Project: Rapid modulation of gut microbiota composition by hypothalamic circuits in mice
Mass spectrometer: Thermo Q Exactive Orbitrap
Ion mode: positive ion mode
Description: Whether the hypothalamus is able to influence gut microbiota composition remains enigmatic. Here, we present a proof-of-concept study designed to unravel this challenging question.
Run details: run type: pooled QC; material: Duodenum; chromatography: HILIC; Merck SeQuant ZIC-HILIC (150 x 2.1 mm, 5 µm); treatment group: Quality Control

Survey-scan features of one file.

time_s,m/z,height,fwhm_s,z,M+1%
858,128.143,3.3e4,41,-,-
858,355.340,3.1e4,51,-,-
858,326.305,2.8e4,45,-,-
861,86.096,1.5e6,16,1,6
861,136.062,1.3e6,253,-,-
861,138.091,1.1e6,32,1,9
861,115.063,1.1e6,224,1,5
861,122.096,8.9e5,282,1,8
861,94.062,7.5e5,16,1,7
861,121.065,6.5e5,16,-,-
861,76.076,3.8e5,35,-,-
861,70.065,3.4e5,38,-,-
861,160.076,3.3e5,16,-,-
861,90.058,3.1e5,26,-,-
861,342.156,3.1e5,13,-,-
861,91.052,2.3e5,29,-,-
861,138.116,2.2e5,22,-,-
861,89.071,2.1e5,29,-,-
861,90.058,2.1e5,19,-,-
861,116.107,2.0e5,77,-,-
861,373.256,2.0e5,16,-,-
861,161.107,1.8e5,41,-,-
861,102.066,1.7e5,16,-,-
861,83.081,1.7e5,77,-,-
861,133.099,1.7e5,13,-,-
861,103.087,1.6e5,32,-,-
861,144.081,1.6e5,64,-,-
861,140.082,1.5e5,372,-,-
861,131.118,1.4e5,41,-,-
861,77.091,1.3e5,32,-,-
861,152.054,1.3e5,35,-,-
861,158.118,1.3e5,38,-,-
861,90.078,1.3e5,16,-,-
861,77.043,9.8e4,38,-,-
861,90.032,9.4e4,32,-,-
861,152.082,9.1e4,234,-,-
861,119.083,8.8e4,13,-,-
861,184.108,8.4e4,67,-,-
861,228.196,7.7e4,93,-,-
861,131.120,7.4e4,35,-,-
861,170.081,7.1e4,86,-,-
861,130.061,6.5e4,195,-,-
861,87.055,6.3e4,38,-,-
861,162.058,6.0e4,29,-,-
861,202.155,5.9e4,64,-,-
861,171.113,5.8e4,215,-,-
861,152.107,5.8e4,173,-,-
861,185.092,5.7e4,192,-,-
861,256.175,5.3e4,73,-,-
861,167.118,5.2e4,118,-,-
861,154.061,4.5e4,19,-,-
861,175.954,4.5e4,38,-,-
861,134.071,4.3e4,29,-,-
861,172.133,4.3e4,64,-,-
861,611.543,4.1e4,32,-,-
861,158.081,4.1e4,54,-,-
861,89.079,3.6e4,51,-,-
864,114.062,6.1e5,54,-,-
864,107.967,3.2e5,48,-,-
864,132.097,3.0e5,26,-,-
864,114.072,2.7e5,92,-,-
864,132.097,2.2e5,38,-,-
864,118.082,1.4e5,35,-,-
864,75.055,1.2e5,35,-,-
864,92.110,1.2e5,26,-,-
864,148.993,1.1e5,45,-,-
864,87.044,1.0e5,29,-,-
864,149.074,7.2e4,138,-,-
864,117.102,6.2e4,642,-,-
864,214.119,3.7e4,19,-,-
864,378.311,3.1e4,25,-,-
867,287.117,1.2e6,13,-,-
867,269.161,5.8e5,16,-,-
867,340.198,4.1e5,16,-,-
867,114.098,2.0e5,128,-,-
867,110.020,1.0e5,327,-,-
867,114.074,9.3e4,109,-,-
867,180.990,8.4e4,102,-,-
867,114.076,7.3e4,73,-,-
867,140.071,7.0e4,198,-,-
867,199.975,6.9e4,48,-,-
867,80.948,6.6e4,48,-,-
867,154.990,5.5e4,48,-,-
867,142.939,4.3e4,16,-,-
867,213.983,4.2e4,32,-,-
870,79.990,7.2e5,32,-,-
870,520.509,3.6e5,202,1,37
870,359.240,2.1e5,22,-,-
870,181.988,1.3e5,61,-,-
870,326.182,1.1e5,22,-,-
870,156.138,8.7e4,211,-,-
870,154.097,7.0e4,93,-,-
870,114.081,4.6e4,57,-,-
870,156.102,3.9e4,48,-,-
874,384.772,3.7e5,16,2,46
874,385.255,1.2e5,26,-,-
874,118.065,5.0e4,80,-,-
874,353.268,4.1e4,29,-,-
874,150.091,4.1e4,32,-,-
874,83.070,3.5e4,38,-,-
877,122.084,1.5e6,26,-,-
877,131.082,3.2e5,16,-,-
877,184.087,2.4e5,16,-,-
877,114.073,1.3e5,70,-,-
877,786.598,7.4e4,45,-,-
877,93.065,5.6e4,106,-,-
877,154.086,5.0e4,170,-,-
877,759.572,4.8e4,38,-,-
877,167.093,4.3e4,35,-,-
877,222.112,3.6e4,26,-,-
877,158.092,3.5e4,77,-,-
880,146.081,1.5e6,16,-,-
880,297.132,1.1e6,16,1,8
880,389.121,1.1e6,22,1,13
880,114.062,6.0e5,48,-,-
880,185.071,6.0e5,19,-,-
880,222.029,4.8e5,19,-,-
880,572.188,2.7e5,16,-,-
880,469.663,2.0e5,13,-,-
880,117.066,2.0e5,19,-,-
880,98.984,1.7e5,16,-,-
880,180.087,1.6e5,32,-,-
880,394.099,1.5e5,16,-,-
880,561.196,1.4e5,13,-,-
880,153.066,1.4e5,74,-,-
880,166.026,1.3e5,16,-,-
880,480.654,1.3e5,16,-,-
880,610.539,1.1e5,54,-,-
880,302.566,1.1e5,19,-,-
880,115.073,8.8e4,48,-,-
880,427.106,8.1e4,16,-,-
880,283.998,7.7e4,22,-,-
880,137.065,7.7e4,45,-,-
880,121.076,7.1e4,38,-,-
880,165.102,6.9e4,80,-,-
880,441.176,6.9e4,13,-,-
880,140.011,6.0e4,13,-,-
880,770.847,6.0e4,16,-,-
880,198.088,5.9e4,32,-,-
880,132.113,5.7e4,35,-,-
880,400.295,5.7e4,138,-,-
880,396.310,5.2e4,67,-,-
880,176.107,5.2e4,74,-,-
880,212.103,4.7e4,73,-,-
880,230.186,4.5e4,337,-,-
880,506.493,4.4e4,35,-,-
880,166.073,4.0e4,13,-,-
880,230.211,3.7e4,54,-,-
880,109.072,3.7e4,83,-,-
883,84.057,5.7e5,42,-,-
883,60.081,3.6e5,672,-,-
883,184.141,3.0e5,19,-,-
883,184.060,2.0e5,13,-,-
883,278.160,1.9e5,16,2,44
883,128.082,1.8e5,263,-,-
883,474.267,1.4e5,16,-,-
883,141.066,1.2e5,19,-,-
883,184.009,1.1e5,19,-,-
883,157.097,1.1e5,112,-,-
883,184.089,1.0e5,26,-,-
883,378.130,7.9e4,16,-,-
883,274.042,6.1e4,26,-,-
883,405.092,5.8e4,16,-,-
883,154.072,5.3e4,119,-,-
883,252.144,5.0e4,54,-,-
883,175.087,4.9e4,22,-,-
883,159.124,4.8e4,128,-,-
883,114.085,2.9e4,35,-,-
886,269.161,5.4e5,16,-,-
886,428.286,3.6e5,16,-,-
886,214.647,2.4e5,13,-,-
886,297.588,8.7e4,22,-,-
886,92.037,5.9e4,93,-,-
886,174.124,5.4e4,102,-,-
886,325.024,5.2e4,22,-,-
886,219.134,5.1e4,67,-,-
886,377.299,4.0e4,103,-,-
886,169.134,3.2e4,13,-,-
890,198.124,1.3e6,13,-,-
890,83.063,4.5e5,38,-,-
890,154.134,1.0e5,13,-,-
893,322.187,1.1e6,13,1,15
893,388.305,6.5e4,163,-,-
893,373.256,5.2e4,13,-,-
893,131.120,4.3e4,270,-,-
893,310.310,3.6e4,122,-,-
893,183.113,3.3e4,29,-,-
896,331.234,3.7e5,13,-,-
896,374.239,2.9e5,13,-,-
896,356.193,1.7e5,13,-,-
896,166.080,6.9e4,19,-,-
896,209.946,4.1e4,13,-,-
896,72.044,3.0e4,35,-,-
899,104.071,1.1e6,16,-,-
899,395.229,1.9e5,13,-,-
899,365.218,1.5e5,13,-,-
899,114.091,1.4e5,125,-,-
899,300.682,1.3e5,13,-,-
899,634.323,1.3e5,16,-,-
899,127.033,8.3e4,182,-,-
